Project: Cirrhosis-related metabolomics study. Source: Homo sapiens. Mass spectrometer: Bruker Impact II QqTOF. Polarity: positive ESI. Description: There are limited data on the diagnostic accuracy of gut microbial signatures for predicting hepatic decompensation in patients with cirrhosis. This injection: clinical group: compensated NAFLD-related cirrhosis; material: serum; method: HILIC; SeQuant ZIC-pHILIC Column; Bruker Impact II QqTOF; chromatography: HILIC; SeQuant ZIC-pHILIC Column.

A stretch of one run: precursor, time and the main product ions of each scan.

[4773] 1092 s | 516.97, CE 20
(515.02,57)
(448.99,53)
(434.97,97)
(434.02,63)
(433.01,421)
(366.98,53)
(352.97,39)
(351.01,163)
(284.98,189)
(270.96,117)
(270.01,70)
(269.00,999)
(202.97,185)
(188.00,42)
(187.00,557)
(136.95,77)
(120.97,195)
(105.00,414)

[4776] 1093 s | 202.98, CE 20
(120.97,999)
(105.00,269)

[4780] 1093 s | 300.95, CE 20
(218.95,50)
(138.94,135)
(137.95,26)
(136.95,999)
(122.93,30)
(120.97,44)

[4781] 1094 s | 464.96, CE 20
(302.95,70)
(300.95,390)
(284.98,187)
(218.95,232)
(202.97,113)
(138.94,97)
(136.95,999)
(122.93,37)
(120.97,137)

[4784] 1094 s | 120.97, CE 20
(81.04,999)

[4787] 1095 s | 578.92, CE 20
(480.94,374)
(316.93,314)
(300.95,412)
(284.98,274)
(269.01,279)
(218.95,504)
(136.95,999)

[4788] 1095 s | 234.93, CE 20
(136.95,999)

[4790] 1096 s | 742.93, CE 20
(562.94,699)
(464.96,578)
(316.93,845)
(300.95,999)
(284.98,663)

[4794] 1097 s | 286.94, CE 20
(202.97,134)
(136.95,188)
(122.97,72)
(122.93,107)
(120.97,999)
(105.00,108)

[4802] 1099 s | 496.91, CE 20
(316.93,331)
(300.95,281)
(269.00,158)
(234.92,174)
(218.95,218)
(136.95,999)

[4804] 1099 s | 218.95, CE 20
(138.94,139)
(136.95,999)
(98.98,81)

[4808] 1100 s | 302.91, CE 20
(138.94,217)
(137.95,34)
(136.95,999)
(122.93,68)
(120.97,59)

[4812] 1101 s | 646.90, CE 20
(562.93,271)
(546.96,365)
(480.94,346)
(464.96,306)
(316.93,577)
(302.95,230)
(300.95,970)
(284.98,354)
(218.95,352)
(136.94,999)

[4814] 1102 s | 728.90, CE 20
(562.94,602)
(546.96,603)
(316.93,804)
(300.95,999)
(136.95,519)

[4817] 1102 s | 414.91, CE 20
(316.92,196)
(234.92,157)
(136.95,999)

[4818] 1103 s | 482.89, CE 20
(316.93,197)
(300.95,224)
(234.92,98)
(218.95,280)
(138.94,156)
(136.95,999)

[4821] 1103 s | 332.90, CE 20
(136.94,999)

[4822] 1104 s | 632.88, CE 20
(450.95,424)
(302.95,542)
(302.91,400)
(300.95,999)
(286.94,603)
(284.98,440)
(218.95,403)
(136.95,899)

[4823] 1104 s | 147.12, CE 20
(105.00,999)

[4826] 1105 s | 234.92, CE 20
(136.95,999)

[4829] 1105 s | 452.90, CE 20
(300.95,217)
(286.94,250)
(138.94,241)
(136.95,999)
(122.93,428)
(120.97,283)

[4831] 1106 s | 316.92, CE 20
(218.95,74)
(138.94,100)
(136.94,999)

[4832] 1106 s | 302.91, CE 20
(218.95,53)
(138.94,123)
(136.95,999)
(122.93,117)
(120.97,38)

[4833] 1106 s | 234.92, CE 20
(138.94,164)
(136.95,999)

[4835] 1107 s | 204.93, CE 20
(120.97,999)

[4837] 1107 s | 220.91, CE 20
(138.94,205)
(136.94,999)

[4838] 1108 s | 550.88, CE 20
(316.93,218)
(302.91,216)
(300.95,260)
(286.94,362)
(284.98,227)
(218.95,410)
(136.95,999)

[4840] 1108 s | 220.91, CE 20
(138.94,280)
(136.95,999)

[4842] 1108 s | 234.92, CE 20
(138.94,189)
(136.94,999)

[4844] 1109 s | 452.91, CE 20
(286.94,288)
(136.94,999)
(122.93,281)

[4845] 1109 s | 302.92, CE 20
(138.94,227)
(136.95,999)
(122.93,116)

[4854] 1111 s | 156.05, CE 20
(98.98,999)

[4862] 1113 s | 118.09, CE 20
(118.09,999)

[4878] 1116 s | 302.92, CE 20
(138.94,147)
(136.94,999)
(122.93,171)

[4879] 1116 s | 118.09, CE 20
(118.09,999)

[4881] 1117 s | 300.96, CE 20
(136.94,999)
(122.93,160)

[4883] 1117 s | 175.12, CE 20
(70.07,999)

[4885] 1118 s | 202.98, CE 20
(120.97,999)

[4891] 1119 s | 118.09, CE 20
(118.09,999)

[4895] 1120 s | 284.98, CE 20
(136.95,999)
(120.97,801)

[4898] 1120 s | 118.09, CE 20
(118.09,999)

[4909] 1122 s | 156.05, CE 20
(98.98,999)

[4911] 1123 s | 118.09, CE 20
(118.09,999)

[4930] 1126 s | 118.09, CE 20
(118.09,999)

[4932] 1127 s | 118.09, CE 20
(118.09,999)

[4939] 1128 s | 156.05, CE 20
(98.98,999)

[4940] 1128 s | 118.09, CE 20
(118.09,999)

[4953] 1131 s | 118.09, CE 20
(118.09,999)

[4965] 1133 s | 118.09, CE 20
(118.09,999)

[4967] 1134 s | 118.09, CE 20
(118.09,999)

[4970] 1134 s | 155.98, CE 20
(98.98,999)
